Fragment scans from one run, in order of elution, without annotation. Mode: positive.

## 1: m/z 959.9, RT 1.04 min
> 960.0	1000
> 957.0	39
> 860.7	55
> 860.2	39
> 850.6	39
> 844.5	42
> 830.1	59
> 826.6	44
> 825.6	41
> 801.8	44
> 801.6	43
> 700.7	50
> 519.7	54
> 450.1	42
> 446.4	50
> 327.7	65
> 192.9	39
> 167.5	45

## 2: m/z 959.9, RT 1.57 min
> 960.1	60
> 960.0	1000
> 959.7	51
> 949.3	69
> 887.7	63
> 883.0	76
> 882.3	57
> 874.3	57
> 850.2	69
> 846.2	60
> 825.0	69
> 824.2	76
> 822.5	55
> 818.8	60
> 815.3	64
> 803.1	55
> 787.8	51
> 781.3	55
> 770.9	63
> 768.7	63
> 763.7	55
> 737.1	63
> 717.4	71
> 688.3	54
> 532.2	82
> 342.4	67
> 332.2	60
> 293.2	61
> 172.1	60

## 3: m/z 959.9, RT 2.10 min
> 960.2	53
> 960.0	1000
> 958.0	37
> 951.5	64
> 922.0	45
> 897.5	46
> 869.6	60
> 864.1	69
> 842.8	54
> 811.1	54
> 806.7	57
> 802.7	48
> 781.7	49
> 777.6	56
> 751.6	54
> 679.0	57
> 673.7	65
> 659.7	83
> 637.6	49
> 478.0	46

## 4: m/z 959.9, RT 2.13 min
> 960.0	1000
> 958.0	57
> 922.0	59
> 880.7	51
> 874.0	47
> 873.6	47
> 869.2	64
> 847.9	55
> 838.4	75
> 819.7	60
> 797.6	65
> 791.1	55
> 781.8	49
> 779.2	52
> 648.6	49
> 587.7	55
> 458.3	72
> 396.1	49
> 382.4	48
> 157.1	57
> 157.0	60

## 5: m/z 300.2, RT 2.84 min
> 300.3	1000
> 300.1	61
> 298.2	84
> 298.2	131
> 297.1	54
> 282.7	59
> 282.6	58
> 282.4	55
> 279.1	59
> 278.5	69
> 277.9	65
> 277.1	96
> 268.6	91
> 263.7	109
> 259.6	59
> 259.2	63
> 258.6	61
> 257.2	71
> 257.0	58
> 230.1	56
> 223.1	96
> 222.1	58
> 221.1	53
> 221.1	56
> 220.9	53
> 211.1	66
> 207.0	60
> 201.1	57
> 200.1	55
> 192.0	57
> 180.0	64
> 177.1	55
> 171.1	63
> 156.5	73
> 148.1	54
> 97.8	62

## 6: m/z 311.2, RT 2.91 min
> 311.3	31
> 311.2	1000
> 311.1	33
> 309.2	37
> 309.1	45
> 291.8	16
> 291.2	18
> 286.1	19
> 284.1	17
> 273.2	44
> 267.1	55
> 266.1	390
> 259.5	17
> 249.1	27
> 244.6	19
> 234.6	17
> 233.2	16
> 228.2	26
> 224.1	29
> 223.1	35
> 217.2	16
> 207.4	16
> 204.1	102
> 177.1	17
> 172.9	16
> 159.1	17
> 157.4	19
> 152.1	17
> 143.0	19
> 142.0	16
> 116.0	29
> 112.1	16
> 106.1	27
> 70.2	16
> 70.1	18
> 54.9	17

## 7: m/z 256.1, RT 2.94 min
> 256.3	170
> 256.1	1000
> 253.0	112
> 241.0	72
> 240.2	75
> 230.1	72
> 229.1	97
> 227.1	72
> 226.1	76
> 225.2	73
> 223.6	77
> 216.9	109
> 214.9	83
> 213.1	82
> 212.2	69
> 209.1	87
> 200.1	77
> 198.0	69
> 196.1	68
> 194.4	76
> 194.1	80
> 190.6	72
> 181.1	87
> 179.8	76
> 178.9	141
> 168.0	83
> 154.0	72
> 150.0	69
> 149.0	77
> 139.1	73
> 138.0	69
> 114.7	80
> 105.1	77
> 95.1	119
> 88.1	71
> 65.9	77

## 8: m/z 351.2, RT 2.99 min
> 351.3	29
> 351.2	1000
> 349.3	35
> 349.2	229
> 349.2	41
> 334.1	28
> 331.2	28
> 319.1	32
> 299.2	33
> 295.4	32
> 293.0	27
> 285.1	28
> 284.3	31
> 283.0	30
> 281.2	28
> 277.1	41
> 274.0	27
> 273.1	44
> 253.1	29
> 249.1	31
> 199.1	36
> 184.1	32
> 168.1	38
> 167.6	35
> 167.1	30
> 166.1	27
> 161.1	27
> 159.1	32
> 156.1	30
> 145.1	34
> 135.3	31
> 113.1	28
> 113.0	28
> 106.1	29
> 100.1	32
> 97.8	28

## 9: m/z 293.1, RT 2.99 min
> 293.2	1000
> 293.1	252
> 293.0	50
> 291.0	60
> 276.1	49
> 275.2	90
> 263.1	50
> 253.6	62
> 253.1	64
> 248.1	98
> 247.1	53
> 245.2	52
> 243.6	47
> 239.6	59
> 231.7	76
> 229.2	48
> 221.1	54
> 217.1	54
> 188.1	54
> 186.1	54
> 171.1	48
> 165.1	53
> 161.1	50
> 160.1	53
> 148.9	54
> 148.8	53
> 147.5	49
> 135.1	49
> 135.1	54
> 128.6	53
> 125.1	66
> 116.9	48
> 115.8	54
> 110.1	57
> 95.5	53
> 45.8	49

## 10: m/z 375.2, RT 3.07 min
> 375.2	1000
> 375.0	29
> 373.2	82
> 359.2	34
> 359.2	34
> 358.2	38
> 357.2	42
> 357.2	41
> 345.2	27
> 344.2	81
> 343.2	258
> 341.2	34
> 329.2	27
> 318.0	29
> 313.8	30
> 292.4	31
> 277.2	35
> 275.2	41
> 275.1	27
> 274.6	31
> 273.6	34
> 261.6	27
> 261.2	28
> 259.1	61
> 253.6	27
> 245.6	34
> 231.1	66
> 225.0	29
> 215.1	31
> 214.1	27
> 213.1	27
> 212.1	29
> 192.5	28
> 151.0	30
> 124.1	26
> 92.6	30

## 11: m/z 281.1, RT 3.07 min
> 281.2	81
> 281.1	1000
> 279.2	171
> 277.2	68
> 270.1	100
> 261.6	105
> 260.6	75
> 252.6	71
> 251.9	71
> 250.0	76
> 235.1	86
> 232.5	83
> 223.1	81
> 220.3	76
> 207.6	76
> 205.1	210
> 201.1	81
> 197.1	90
> 197.0	85
> 192.0	70
> 189.1	73
> 187.1	88
> 179.0	76
> 178.1	75
> 165.1	78
> 156.0	71
> 152.3	93
> 150.1	76
> 149.0	78
> 148.1	73
> 133.1	80
> 133.1	83
> 128.1	73
> 105.1	75
> 92.3	71
> 45.5	70

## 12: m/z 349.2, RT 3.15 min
> 349.2	237
> 349.1	52
> 347.2	177
> 288.6	66
> 288.5	52
> 288.2	57
> 277.2	62
> 275.2	54
> 273.6	51
> 272.9	60
> 272.5	64
> 271.1	87
> 270.1	226
> 269.1	1000
> 269.1	74
> 266.1	51
> 244.8	60
> 237.0	51
> 215.1	58
> 206.6	58
> 197.1	53
> 196.1	57
> 191.0	50
> 185.1	52
> 175.1	52
> 163.3	58
> 163.0	74
> 159.1	59
> 149.1	58
> 147.1	50
> 145.1	51
> 138.1	60
> 119.1	54
> 111.1	54
> 93.1	53
> 89.8	51

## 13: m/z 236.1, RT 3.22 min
> 236.2	45
> 236.1	1000
> 235.9	43
> 234.1	57
> 221.1	46
> 220.1	116
> 219.1	41
> 218.4	42
> 213.9	43
> 199.1	47
> 197.0	44
> 194.0	44
> 192.7	49
> 176.0	41
> 165.1	51
> 163.0	50
> 157.0	63
> 145.1	50
> 139.0	48
> 135.1	61
> 134.9	41
> 129.0	40
> 121.3	55
> 119.1	68
> 117.0	65
> 114.5	54
> 113.6	43
> 112.0	52
> 108.1	51
> 107.1	52
> 70.9	46
> 67.8	52
> 56.3	54
> 55.4	44
> 53.8	51
> 45.3	52

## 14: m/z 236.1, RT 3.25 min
> 236.2	55
> 236.1	1000
> 234.2	50
> 221.1	147
> 220.1	73
> 219.1	87
> 219.0	49
> 218.1	54
> 218.0	53
> 215.0	53
> 213.0	65
> 210.1	63
> 209.1	58
> 198.1	50
> 197.1	86
> 197.0	53
> 196.0	54
> 195.9	65
> 173.1	55
> 168.1	52
> 167.7	58
> 165.1	58
> 163.0	70
> 160.1	59
> 153.0	59
> 153.0	50
> 143.3	59
> 137.1	73
> 131.1	59
> 130.0	63
> 119.0	70
> 107.1	50
> 106.0	70
> 91.1	63
> 79.4	48
> 69.7	53

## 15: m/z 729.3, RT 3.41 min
> 729.4	146
> 729.3	89
> 635.1	91
> 391.2	174
> 389.2	138
> 388.2	352
> 387.2	1000
> 383.2	89
> 381.2	87
> 375.3	89
> 369.2	186
> 366.2	105
> 365.2	178
> 349.2	109
> 345.1	87
> 341.2	101
> 341.1	130
> 329.1	91
> 300.1	91
> 285.1	109
> 283.1	123
> 249.1	87
> 243.1	87
> 230.1	105
> 229.1	397
> 217.1	168
> 207.1	128
> 197.0	89
> 194.1	111
> 189.1	109
> 185.1	101
> 173.1	91
> 163.1	95
> 159.0	115
> 145.0	89
> 104.0	97

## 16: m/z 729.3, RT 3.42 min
> 419.6	90
> 393.1	94
> 391.2	112
> 390.3	96
> 390.2	122
> 389.2	124
> 388.2	135
> 387.2	1000
> 387.0	96
> 385.2	101
> 385.1	109
> 370.2	92
> 367.2	96
> 366.2	129
> 365.2	210
> 352.6	120
> 341.1	288
> 332.2	107
> 301.1	137
> 292.1	90
> 283.1	120
> 269.1	165
> 258.8	96
> 257.1	97
> 245.7	101
> 245.1	110
> 229.1	442
> 217.1	142
> 212.1	90
> 207.1	129
> 188.1	92
> 173.1	97
> 141.0	103
> 117.0	103
> 83.5	105
> 67.5	96

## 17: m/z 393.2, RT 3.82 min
> 393.2	1000
> 391.2	91
> 385.5	60
> 376.2	98
> 375.2	78
> 362.2	62
> 359.2	71
> 351.2	68
> 348.2	72
> 347.2	148
> 345.2	62
> 319.2	88
> 306.2	214
> 302.7	62
> 284.9	60
> 276.1	62
> 275.1	59
> 261.5	71
> 255.1	60
> 250.2	86
> 236.1	163
> 235.1	337
> 229.1	59
> 223.1	73
> 221.1	96
> 207.1	88
> 205.1	101
> 195.1	63
> 194.1	82
> 191.1	89
> 187.1	68
> 185.7	62
> 175.0	59
> 156.8	65
> 149.0	74
> 140.1	63

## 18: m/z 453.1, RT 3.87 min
> 453.2	1000
> 451.3	27
> 451.2	25
> 432.5	27
> 423.9	24
> 411.0	25
> 404.1	25
> 402.9	27
> 393.4	27
> 390.0	25
> 373.2	25
> 371.4	30
> 369.0	31
> 363.2	30
> 359.9	23
> 357.2	25
> 353.4	32
> 343.2	33
> 341.0	24
> 340.4	23
> 321.1	24
> 318.9	26
> 302.5	37
> 297.5	24
> 297.1	24
> 279.1	24
> 265.1	24
> 241.8	23
> 229.0	24
> 224.2	24
> 217.1	25
> 214.1	27
> 167.1	30
> 157.9	29
> 108.0	24
> 96.6	24

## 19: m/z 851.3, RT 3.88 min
> 851.4	59
> 809.0	49
> 808.0	55
> 798.6	75
> 771.7	62
> 753.0	78
> 723.0	71
> 722.7	95
> 714.3	78
> 698.7	76
> 659.9	73
> 607.3	66
> 576.4	71
> 511.5	68
> 508.3	73
> 489.1	71
> 472.9	69
> 466.3	71
> 440.2	71
> 439.2	90
> 438.2	118
> 437.2	1000
> 436.8	66
> 363.1	68
> 203.1	101

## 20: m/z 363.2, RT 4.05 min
> 363.3	54
> 363.2	299
> 361.2	229
> 361.2	84
> 344.3	44
> 332.5	44
> 322.1	53
> 321.9	51
> 317.2	171
> 313.9	47
> 308.4	49
> 299.9	47
> 298.7	44
> 294.2	54
> 277.2	44
> 276.2	430
> 275.2	57
> 275.1	44
> 267.2	50
> 261.2	52
> 259.0	45
> 242.0	48
> 235.1	60
> 223.1	49
> 222.1	204
> 221.1	1000
> 209.1	63
> 207.1	63
> 205.1	47
> 189.1	84
> 161.1	43
> 160.1	46
> 157.0	50
> 135.0	43
> 123.0	46
> 53.2	44

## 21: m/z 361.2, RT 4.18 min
> 361.2	1000
> 360.9	84
> 359.2	198
> 359.2	117
> 351.5	74
> 342.2	81
> 341.2	71
> 332.2	72
> 330.0	78
> 320.9	89
> 319.1	79
> 317.2	267
> 305.4	81
> 301.9	72
> 301.2	113
> 290.9	102
> 290.2	134
> 286.1	76
> 282.9	82
> 277.0	71
> 276.2	113
> 275.2	69
> 272.0	97
> 260.5	94
> 232.1	81
> 227.0	100
> 222.1	136
> 221.1	177
> 214.9	81
> 213.0	72
> 156.2	74
> 155.9	74
> 123.0	68
> 115.0	79
> 74.0	72
> 69.6	69

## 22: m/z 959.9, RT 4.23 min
> 960.1	73
> 960.0	1000
> 957.4	49
> 932.5	43
> 926.0	41
> 912.7	48
> 901.8	41
> 894.3	46
> 884.1	66
> 882.2	50
> 877.9	65
> 868.6	57
> 850.7	42
> 844.9	54
> 841.2	42
> 840.7	44
> 840.0	42
> 838.3	52
> 818.4	47
> 813.8	44
> 783.0	63
> 779.7	40
> 735.6	41
> 728.8	52
> 726.8	50
> 715.8	56
> 709.7	54
> 691.2	59
> 528.0	41
> 459.2	40
> 447.0	43
> 427.2	39
> 357.2	41
> 243.0	39
> 180.5	68
> 159.0	43

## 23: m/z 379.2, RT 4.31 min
> 379.3	61
> 379.2	423
> 377.2	363
> 377.2	60
> 376.2	82
> 346.2	85
> 345.2	87
> 341.2	51
> 338.9	55
> 337.9	61
> 333.2	75
> 329.2	87
> 310.8	55
> 292.4	58
> 275.2	147
> 264.6	57
> 249.1	73
> 245.1	84
> 235.1	182
> 229.1	66
> 223.1	56
> 222.1	218
> 221.1	1000
> 207.1	55
> 206.1	55
> 205.1	56
> 205.1	150
> 192.1	53
> 191.1	56
> 191.1	116
> 189.1	65
> 179.1	50
> 167.0	57
> 153.1	55
> 108.0	62
> 104.5	53

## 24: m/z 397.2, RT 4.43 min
> 397.2	1000
> 397.2	88
> 395.2	100
> 378.1	71
> 359.1	64
> 350.1	110
> 349.1	77
> 341.9	65
> 338.2	67
> 329.2	64
> 322.2	74
> 316.9	65
> 315.9	80
> 312.9	70
> 309.2	104
> 308.2	130
> 300.9	75
> 299.5	70
> 298.9	67
> 291.2	71
> 276.2	70
> 272.9	74
> 271.2	67
> 268.1	65
> 262.8	74
> 260.9	78
> 255.1	72
> 235.1	80
> 232.5	70
> 221.1	65
> 221.1	133
> 182.0	64
> 178.2	86
> 171.6	75
> 149.6	64
> 81.5	72

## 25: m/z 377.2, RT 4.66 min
> 377.2	653
> 375.2	66
> 359.2	81
> 338.9	61
> 337.1	67
> 336.9	61
> 334.2	67
> 333.2	160
> 332.2	70
> 331.2	133
> 316.2	59
> 315.2	109
> 313.9	67
> 291.2	104
> 290.2	626
> 289.2	78
> 276.9	71
> 275.2	83
> 253.7	62
> 236.1	214
> 235.1	1000
> 229.1	63
> 224.1	81
> 221.1	149
> 217.8	58
> 207.9	71
> 206.1	66
> 192.1	67
> 191.1	71
> 175.1	62
> 168.1	66
> 167.1	61
> 142.0	69
> 104.9	58
> 92.3	67
> 55.2	84

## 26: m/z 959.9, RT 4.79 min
> 960.0	1000
> 916.2	77
> 914.4	77
> 914.2	83
> 902.2	76
> 896.6	85
> 893.0	77
> 889.6	98
> 883.1	105
> 869.8	92
> 866.0	107
> 860.9	76
> 848.4	79
> 848.3	79
> 848.0	81
> 841.8	81
> 834.6	107
> 822.1	109
> 817.5	79
> 817.0	81
> 809.7	81
> 758.7	110
> 756.9	79
> 748.2	77
> 724.7	77
> 694.4	101
> 692.0	85
> 658.6	76
> 439.3	76
> 401.0	77
> 359.2	81
> 339.2	81
> 317.2	83
> 303.3	101
> 163.0	77
> 135.1	74

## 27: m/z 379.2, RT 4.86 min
> 379.2	203
> 377.2	147
> 377.2	100
> 361.2	149
> 360.2	61
> 359.2	59
> 347.2	58
> 346.2	70
> 345.2	423
> 334.2	75
> 333.2	303
> 331.2	69
> 315.2	110
> 295.0	56
> 293.1	113
> 282.1	68
> 275.2	68
> 262.1	73
> 261.1	196
> 250.2	70
> 248.1	62
> 236.1	118
> 235.1	440
> 223.1	99
> 222.1	123
> 221.1	1000
> 220.1	89
> 219.1	111
> 209.1	58
> 206.1	78
> 205.1	144
> 196.1	86
> 189.1	145
> 180.1	63
> 166.1	78
> 165.1	68

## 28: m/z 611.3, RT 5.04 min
> 383.2	176
> 361.2	139
> 343.2	669
> 337.2	114
> 326.2	353
> 325.2	655
> 321.2	106
> 311.2	127
> 309.1	153
> 308.2	137
> 307.2	1000
> 292.2	125
> 269.1	118
> 255.1	129
> 247.1	196
> 241.1	112
> 229.1	647
> 218.1	100
> 215.1	141
> 213.1	102
> 212.1	220
> 211.1	768
> 203.0	104
> 199.1	218
> 193.1	157
> 187.2	122
> 185.1	102
> 181.1	145
> 178.7	127
> 171.0	108
> 160.0	127
> 155.1	102
> 130.0	106
> 125.1	100
> 115.2	110
> 67.5	108

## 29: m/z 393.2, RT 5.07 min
> 393.2	262
> 393.0	57
> 376.2	69
> 359.2	82
> 348.2	57
> 333.2	59
> 331.2	56
> 325.2	100
> 306.2	58
> 297.1	90
> 292.8	63
> 290.2	58
> 289.2	168
> 279.2	69
> 279.1	57
> 238.1	57
> 236.1	265
> 235.1	1000
> 222.8	60
> 221.1	59
> 219.1	80
> 205.1	93
> 193.1	63
> 191.1	61
> 190.1	61
> 186.5	59
> 176.5	53
> 173.1	60
> 149.0	54
> 133.6	63
> 133.3	56
> 119.4	57
> 102.8	66
> 72.6	64
> 67.1	54
> 57.1	65

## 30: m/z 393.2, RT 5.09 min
> 393.2	175
> 359.2	56
> 349.2	39
> 332.2	33
> 331.2	41
> 315.2	37
> 313.2	51
> 291.1	44
> 290.2	37
> 289.2	132
> 261.1	40
> 251.1	30
> 237.1	33
> 236.1	123
> 235.1	1000
> 234.1	38
> 180.1	31
> 137.1	30

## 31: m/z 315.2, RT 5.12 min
> 315.2	1000
> 313.1	51
> 307.2	77
> 297.1	51
> 291.1	61
> 284.4	57
> 281.2	52
> 279.2	60
> 274.1	57
> 271.1	52
> 270.1	51
> 259.2	50
> 259.1	54
> 253.1	66
> 251.2	66
> 236.1	56
> 235.1	148
> 235.1	55
> 229.1	63
> 211.1	117
> 199.1	51
> 197.2	63
> 195.2	52
> 193.1	78
> 165.0	54
> 164.0	57
> 161.1	58
> 148.1	56
> 133.1	55
> 125.1	77
> 123.0	126
> 113.1	73
> 87.4	51
> 59.3	64
> 52.3	50
> 49.1	71

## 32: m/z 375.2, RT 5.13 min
> 375.2	1000
> 375.1	75
> 373.1	72
> 372.2	84
> 360.2	113
> 357.2	72
> 350.2	84
> 334.2	97
> 334.2	75
> 333.3	118
> 332.2	85
> 331.2	107
> 331.2	133
> 330.2	80
> 313.1	80
> 309.2	75
> 291.2	108
> 279.0	75
> 275.2	121
> 273.2	75
> 262.2	72
> 257.2	93
> 234.2	72
> 230.1	84
> 219.1	95
> 217.0	70
> 213.2	82
> 208.1	77
> 205.1	72
> 205.0	92
> 203.0	85
> 202.0	89
> 193.0	75
> 182.1	100
> 177.1	77
> 117.1	77

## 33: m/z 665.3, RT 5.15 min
> 471.3	88
> 377.2	97
> 372.2	89
> 372.1	88
> 358.2	98
> 357.2	204
> 356.9	89
> 356.2	317
> 355.2	1000
> 353.2	131
> 338.2	123
> 337.2	655
> 335.2	163
> 333.2	88
> 313.2	86
> 313.2	145
> 310.5	109
> 309.1	122
> 297.1	123
> 273.1	88
> 268.1	91
> 267.1	100
> 257.1	131
> 234.2	82
> 233.1	82
> 229.1	281
> 228.1	138
> 219.2	86
> 208.0	116
> 187.1	88
> 186.1	91
> 181.1	82
> 179.1	86
> 159.0	82
> 146.2	120
> 145.0	84

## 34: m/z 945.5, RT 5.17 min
> 665.4	109
> 663.4	167
> 657.4	96
> 641.4	97
> 640.4	90
> 639.4	143
> 635.4	279
> 623.4	100
> 599.4	120
> 554.3	94
> 503.3	157
> 479.3	102
> 435.2	187
> 423.2	187
> 383.2	101
> 367.2	184
> 365.2	142
> 350.2	170
> 349.2	941
> 347.2	91
> 332.2	193
> 331.2	1000
> 325.2	210
> 309.1	107
> 307.2	95
> 307.1	89
> 291.1	307
> 287.1	112
> 270.1	93
> 269.1	302
> 251.1	305
> 247.1	137
> 241.1	184
> 229.1	264
> 223.1	119
> 211.1	159

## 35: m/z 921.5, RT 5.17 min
> 636.4	149
> 635.4	394
> 611.4	309
> 599.3	180
> 520.3	165
> 519.3	152
> 503.3	239
> 491.3	141
> 479.3	261
> 424.2	158
> 423.2	179
> 383.2	286
> 367.2	280
> 365.2	169
> 365.2	161
> 352.2	149
> 350.2	222
> 349.2	821
> 347.2	141
> 343.2	369
> 337.2	157
> 332.2	193
> 331.2	1000
> 325.2	389
> 308.2	174
> 307.2	710
> 291.1	193
> 277.1	139
> 269.1	267
> 259.1	144
> 251.1	430
> 247.1	272
> 241.1	153
> 229.1	579
> 223.1	187
> 211.1	597

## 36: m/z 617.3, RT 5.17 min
> 349.2	64
> 334.2	213
> 333.2	1000
> 331.2	126
> 316.2	48
> 315.2	130
> 310.2	63
> 309.2	459
> 291.2	56
> 288.2	31
> 287.2	63
> 275.2	34
> 247.1	48
> 229.1	56
> 208.1	40
> 207.1	325
> 206.1	95
> 173.1	30
> 133.1	72

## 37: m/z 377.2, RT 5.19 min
> 377.3	79
> 377.2	1000
> 375.3	159
> 375.2	652
> 375.1	90
> 361.2	117
> 359.2	138
> 357.3	121
> 349.2	103
> 345.2	214
> 342.2	82
> 333.3	79
> 332.2	146
> 331.2	360
> 329.2	163
> 301.2	104
> 292.2	159
> 291.2	224
> 290.2	153
> 289.2	106
> 287.1	81
> 277.1	88
> 275.2	104
> 275.2	134
> 262.1	95
> 261.1	249
> 249.1	204
> 247.1	96
> 237.1	146
> 235.1	967
> 234.2	125
> 229.2	96
> 221.1	166
> 193.1	114
> 161.9	78
> 152.1	135

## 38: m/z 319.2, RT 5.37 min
> 319.2	1000
> 319.2	74
> 319.2	75
> 319.1	56
> 317.2	126
> 317.2	45
> 317.1	44
> 314.5	46
> 300.2	44
> 294.2	47
> 278.1	55
> 275.2	53
> 273.2	167
> 271.0	43
> 260.6	57
> 235.1	46
> 234.5	43
> 225.2	47
> 215.1	43
> 211.1	49
> 207.1	74
> 205.1	87
> 201.0	48
> 192.1	45
> 186.1	47
> 174.1	47
> 169.2	43
> 145.1	44
> 142.1	48
> 139.1	53
> 138.9	53
> 127.0	46
> 123.1	49
> 114.7	51
> 107.1	47
> 91.8	57

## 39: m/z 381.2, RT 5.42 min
> 381.3	162
> 381.2	1000
> 379.2	87
> 378.2	60
> 363.3	74
> 363.2	96
> 349.2	78
> 348.2	71
> 347.3	60
> 347.2	143
> 341.6	60
> 341.2	78
> 323.2	60
> 322.0	72
> 321.2	65
> 301.0	60
> 293.1	176
> 291.2	80
> 291.2	66
> 283.1	131
> 277.1	69
> 262.2	63
> 261.1	89
> 249.2	95
> 246.1	59
> 236.1	128
> 235.1	287
> 221.1	501
> 219.1	126
> 209.1	59
> 193.1	90
> 158.9	62
> 151.1	65
> 122.3	64
> 109.6	60
> 107.0	62

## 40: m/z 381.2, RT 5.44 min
> 381.2	717
> 379.2	122
> 363.2	94
> 353.0	89
> 349.2	85
> 348.2	147
> 347.2	481
> 343.2	90
> 341.2	104
> 329.2	68
> 323.1	68
> 315.2	69
> 308.2	74
> 306.3	69
> 306.2	69
> 299.2	102
> 293.1	130
> 270.2	68
> 263.2	66
> 262.2	84
> 252.8	73
> 245.1	76
> 236.1	100
> 235.1	214
> 233.1	66
> 222.1	149
> 221.1	1000
> 219.1	89
> 201.0	78
> 196.1	66
> 179.1	94
> 166.1	73
> 144.9	88
> 117.7	69
> 109.0	72
> 73.2	74

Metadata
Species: Cyanobacteria
MS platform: maXis
Study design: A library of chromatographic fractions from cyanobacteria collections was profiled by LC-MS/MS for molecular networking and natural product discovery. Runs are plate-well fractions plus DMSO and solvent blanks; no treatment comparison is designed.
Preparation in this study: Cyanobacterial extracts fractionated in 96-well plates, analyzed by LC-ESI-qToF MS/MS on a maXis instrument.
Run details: method: LC-ESI-qToF MS/MS, maXis
Project: Cyanobacteria
Repository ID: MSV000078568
